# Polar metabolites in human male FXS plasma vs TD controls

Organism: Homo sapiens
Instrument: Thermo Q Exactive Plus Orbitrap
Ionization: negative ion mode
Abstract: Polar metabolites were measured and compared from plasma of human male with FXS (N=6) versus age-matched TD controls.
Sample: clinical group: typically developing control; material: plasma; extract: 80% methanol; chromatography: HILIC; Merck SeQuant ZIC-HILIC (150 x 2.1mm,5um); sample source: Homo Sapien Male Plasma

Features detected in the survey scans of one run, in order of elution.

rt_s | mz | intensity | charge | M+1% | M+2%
370 | 176.082 | 1.6e5 | - | - | -
370 | 167.057 | 1.6e5 | - | - | -
370 | 199.073 | 1.6e5 | - | - | -
370 | 203.093 | 1.5e5 | - | - | -
370 | 118.003 | 1.5e5 | - | - | -
370 | 229.084 | 1.4e5 | - | - | -
370 | 224.031 | 1.3e5 | - | - | -
370 | 149.035 | 1.3e5 | - | - | -
370 | 136.014 | 1.3e5 | - | - | -
370 | 188.093 | 1.2e5 | - | - | -
370 | 135.019 | 1.2e5 | - | - | -
370 | 218.068 | 1.2e5 | - | - | -
370 | 259.130 | 1.2e5 | - | - | -
370 | 217.072 | 1.1e5 | - | - | -
370 | 182.046 | 1.1e5 | - | - | -
370 | 100.003 | 1.1e5 | - | - | -
370 | 117.055 | 1.1e5 | - | - | -
370 | 215.067 | 1.1e5 | - | - | -
370 | 97.003 | 1.1e5 | - | - | -
370 | 165.040 | 1.1e5 | - | - | -
370 | 172.070 | 1.1e5 | - | - | -
370 | 182.056 | 9.7e4 | - | - | -
370 | 150.041 | 8.8e4 | - | - | -
370 | 115.029 | 8.6e4 | - | - | -
370 | 195.905 | 8.3e4 | - | - | -
370 | 257.079 | 8.2e4 | - | - | -
370 | 137.071 | 7.7e4 | - | - | -
370 | 178.072 | 7.4e4 | - | - | -
370 | 231.100 | 7.3e4 | - | - | -
370 | 179.034 | 7.3e4 | - | - | -
372 | 153.030 | 5.6e5 | - | - | -
372 | 122.975 | 4.1e5 | - | - | -
372 | 110.975 | 2.3e5 | - | - | -
372 | 185.042 | 1.6e5 | - | - | -
372 | 89.013 | 1.5e5 | - | - | -
372 | 326.188 | 1.5e5 | 1 | 22 | -
372 | 213.077 | 1.3e5 | - | - | -
372 | 203.057 | 1.1e5 | - | - | -
372 | 94.991 | 1.1e5 | - | - | -
372 | 95.012 | 8.9e4 | - | - | -
372 | 222.078 | 7.5e4 | - | - | -
372 | 190.062 | 7.4e4 | - | - | -
372 | 268.095 | 7.1e4 | - | - | -
373 | 301.005 | 5.6e5 | - | - | -
373 | 78.966 | 2.8e5 | - | - | -
373 | 137.939 | 1.4e5 | - | - | -
373 | 315.072 | 9.4e4 | - | - | -
373 | 292.061 | 7.0e4 | - | - | -
373 | 139.003 | 7.0e4 | - | - | -
375 | 85.028 | 4.5e5 | - | - | -
375 | 180.033 | 3.4e5 | - | - | -
375 | 172.964 | 8.3e4 | - | - | -
376 | 171.040 | 1.2e5 | - | - | -
376 | 84.942 | 7.7e4 | - | - | -
377 | 133.051 | 3.6e5 | - | - | -
377 | 150.048 | 1.4e5 | - | - | -
377 | 320.048 | 1.3e5 | - | - | -
377 | 143.070 | 1.0e5 | - | - | -
377 | 245.031 | 8.9e4 | - | - | -
378 | 293.034 | 1.1e5 | 1 | 9 | -
379 | 167.020 | 4.2e5 | - | - | -
379 | 197.031 | 1.6e5 | - | - | -
379 | 94.991 | 1.1e5 | - | - | -
379 | 127.075 | 1.0e5 | - | - | -
380 | 94.976 | 1.3e5 | - | - | -
382 | 117.074 | 7.9e5 | - | - | -
382 | 94.982 | 1.5e5 | - | - | -
382 | 168.049 | 7.0e4 | - | - | -
383 | 94.992 | 1.1e5 | - | - | -
383 | 130.022 | 1.0e5 | - | - | -
383 | 99.044 | 1.0e5 | - | - | -
383 | 233.078 | 9.4e4 | - | - | -
385 | 94.976 | 1.5e5 | - | - | -
385 | 143.045 | 9.0e4 | - | - | -
385 | 319.067 | 7.6e5 | 1 | 13 | -
385 | 223.061 | 2.7e5 | - | - | -
386 | 131.035 | 6.3e5 | - | - | -
386 | 133.051 | 5.1e5 | - | - | -
386 | 193.071 | 3.3e5 | - | - | -
386 | 140.071 | 2.1e5 | - | - | -
386 | 152.995 | 2.0e5 | - | - | -
386 | 255.133 | 1.3e5 | - | - | -
386 | 156.056 | 1.1e5 | - | - | -
386 | 154.086 | 8.9e4 | - | - | -
386 | 165.077 | 8.3e4 | - | - | -
386 | 165.040 | 7.8e4 | - | - | -
386 | 197.092 | 7.3e4 | - | - | -
387 | 290.037 | 6.5e5 | - | - | -
387 | 121.087 | 3.1e5 | - | - | -
387 | 128.071 | 1.7e5 | - | - | -
387 | 124.006 | 1.2e5 | - | - | -
387 | 147.085 | 1.1e5 | - | - | -
387 | 312.019 | 8.3e4 | - | - | -
387 | 136.998 | 8.3e4 | - | - | -
387 | 235.953 | 7.9e4 | - | - | -
387 | 256.059 | 7.3e4 | - | - | -
387 | 149.994 | 7.0e4 | - | - | -
389 | 310.902 | 7.2e5 | - | - | -
389 | 300.040 | 2.4e5 | 1 | 8 | -
389 | 166.017 | 2.1e5 | - | - | -
